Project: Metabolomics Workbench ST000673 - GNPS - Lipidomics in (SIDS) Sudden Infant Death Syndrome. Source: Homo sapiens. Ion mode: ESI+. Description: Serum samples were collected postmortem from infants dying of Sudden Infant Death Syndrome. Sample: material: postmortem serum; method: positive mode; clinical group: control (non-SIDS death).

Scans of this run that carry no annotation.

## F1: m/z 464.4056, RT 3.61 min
{74.0982, 32} {165.0901, 100} {423.3129, 20} {429.3722, 77} {447.2849, 60}

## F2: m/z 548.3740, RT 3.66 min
{119.0863, 10} {133.0620, 7} {307.1248, 4} {397.1956, 5} {453.2091, 3} {465.2362, 4} {489.2497, 5} {531.2708, 57} {531.4393, 5} {548.3743, 100}

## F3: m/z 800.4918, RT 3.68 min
{59.0642, 3} {257.1725, 1} {391.2794, 4} {392.2717, 1} {392.2928, 2} {393.2890, 3} {441.2862, 1} {665.2666, 1} {783.5350, 18} {800.4921, 100}

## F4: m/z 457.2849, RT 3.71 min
{88.1133, 5} {155.0369, 4} {323.2251, 30} {337.2507, 6} {345.1635, 22} {397.2945, 5} {398.3409, 5} {401.2255, 54} {439.2812, 5} {457.2885, 100}

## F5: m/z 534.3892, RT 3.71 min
{88.0775, 9} {88.1133, 41} {369.0229, 8} {397.0229, 6} {397.0421, 4} {415.0410, 4} {427.0905, 7} {429.3613, 4} {532.7783, 5} {534.3873, 100}

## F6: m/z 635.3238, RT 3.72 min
{163.1101, 4} {219.1747, 4} {223.0472, 2} {271.2037, 3} {279.1103, 3} {467.1413, 10} {523.1969, 16} {573.1688, 3} {579.2685, 21} {635.3273, 100}

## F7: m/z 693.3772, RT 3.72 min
{59.0637, 6} {633.4442, 4} {693.3788, 100}

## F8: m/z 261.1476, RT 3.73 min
{98.9754, 100} {99.9788, 40} {158.9979, 54} {159.0343, 30} {159.9968, 36} {160.0366, 22} {174.1142, 31} {201.0652, 18} {220.0687, 21} {226.1052, 19}

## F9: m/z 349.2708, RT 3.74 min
{113.0586, 2} {163.0715, 1} {164.0481, 1} {254.9031, 2} {266.1382, 1} {286.8904, 3} {289.1869, 3} {296.9124, 5} {331.9533, 4} {349.2721, 100}

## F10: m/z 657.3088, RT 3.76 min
{597.4184, 5} {616.1744, 100} {657.3090, 78}

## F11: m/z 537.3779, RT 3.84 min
{123.1180, 9} {129.0527, 22} {147.0658, 9} {165.0626, 10} {282.0466, 30} {385.2957, 100} {403.2905, 39} {403.3077, 86} {475.8628, 34} {520.2205, 10}

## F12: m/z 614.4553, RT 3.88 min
{133.0862, 2} {177.0902, 18} {415.2268, 3} {429.2289, 7} {489.0538, 2} {555.1684, 3} {569.3889, 2} {578.4200, 2} {597.4089, 3} {614.4556, 100}

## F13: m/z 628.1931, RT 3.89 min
{223.0645, 26} {266.9985, 17} {281.0514, 18} {297.0781, 9} {341.0190, 17} {355.0692, 84} {371.1000, 100} {429.0874, 17} {445.1207, 27} {628.1939, 72}

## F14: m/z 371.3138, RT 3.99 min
{59.0638, 52} {88.1148, 23} {111.0431, 24} {129.0576, 39} {259.1914, 21} {312.3253, 21} {326.3463, 24} {354.2203, 40} {354.3459, 62} {371.3119, 100}

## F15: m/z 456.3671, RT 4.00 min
{281.2473, 7} {315.3051, 16} {333.3151, 32} {351.3256, 39} {361.3084, 15} {395.3554, 8} {414.2726, 13} {415.2725, 66} {439.3430, 100} {456.3643, 56}

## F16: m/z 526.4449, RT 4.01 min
{88.1134, 55} {133.0851, 7} {177.1098, 9} {295.1807, 6} {327.1988, 8} {341.1781, 24} {413.2674, 10} {491.4442, 9} {509.4122, 11} {526.4449, 100}

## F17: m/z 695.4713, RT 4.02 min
{219.1715, 13} {269.0885, 4} {489.1746, 7} {580.5370, 100} {678.4752, 6} {695.4652, 19}

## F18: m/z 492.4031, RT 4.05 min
{102.1286, 100} {307.1043, 5} {363.1699, 9} {419.2353, 8} {475.2983, 15} {492.4000, 54}

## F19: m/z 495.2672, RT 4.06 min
{301.1447, 8} {413.2655, 100} {495.2655, 20}

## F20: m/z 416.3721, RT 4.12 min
{88.1113, 12} {299.1609, 13} {339.2299, 9} {356.2177, 14} {371.3215, 9} {399.2568, 57} {399.3276, 22} {399.3391, 14} {399.3653, 12} {416.3706, 100}

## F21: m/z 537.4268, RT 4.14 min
{59.0621, 23} {237.1463, 6} {282.0534, 12} {436.2483, 10} {455.3539, 3} {477.3240, 20} {520.1386, 8} {537.4281, 100}

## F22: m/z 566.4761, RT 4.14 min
{88.1128, 30} {135.1165, 4} {161.1282, 4} {369.3499, 85} {393.2963, 5} {479.3694, 10} {548.3712, 23} {566.4758, 100}

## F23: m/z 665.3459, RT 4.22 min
{119.0851, 15} {133.0638, 14} {237.1628, 27} {279.1182, 7} {307.1140, 5} {411.1811, 13} {441.1880, 5} {531.2683, 5} {545.2493, 6} {665.3477, 100}

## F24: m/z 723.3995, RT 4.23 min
{59.0621, 6} {219.1731, 2} {618.1719, 3} {641.2559, 1} {641.2808, 1} {663.1481, 1} {663.2804, 1} {665.3522, 1} {682.2149, 3} {723.3998, 100}

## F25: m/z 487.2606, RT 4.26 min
{83.0515, 3} {88.1139, 2} {133.0657, 3} {159.0188, 3} {171.1153, 6} {211.0485, 3} {215.0849, 2} {323.1740, 3} {353.1848, 36} {487.2577, 100}

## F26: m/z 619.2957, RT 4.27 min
{117.0094, 2} {305.1021, 2} {321.2412, 3} {361.1545, 3} {507.1659, 2} {519.2439, 2} {560.1729, 2} {563.2316, 6} {589.2809, 15} {619.2938, 100}

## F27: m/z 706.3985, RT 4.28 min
{88.1127, 16} {184.0729, 9} {413.2602, 4} {414.3063, 2} {415.2937, 2} {621.4158, 3} {643.4203, 2} {646.1613, 6} {671.4348, 2} {706.4012, 100}

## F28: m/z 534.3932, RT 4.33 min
{177.1267, 62} {241.1233, 25} {295.1710, 19} {297.1854, 87} {397.0420, 27} {427.0968, 12} {439.1275, 31} {493.1567, 30} {517.2266, 22} {534.3947, 100}

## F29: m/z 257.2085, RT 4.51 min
{70.0702, 13} {89.0359, 20} {131.0791, 30} {146.1006, 8} {164.0743, 9} {173.1286, 100} {215.1353, 39} {239.2007, 22} {240.1391, 71} {257.2063, 90}

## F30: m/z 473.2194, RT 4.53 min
{147.0206, 12} {165.0304, 5} {210.9921, 4} {229.0025, 5} {305.0338, 6} {361.0971, 15} {417.1582, 100} {473.2208, 52}
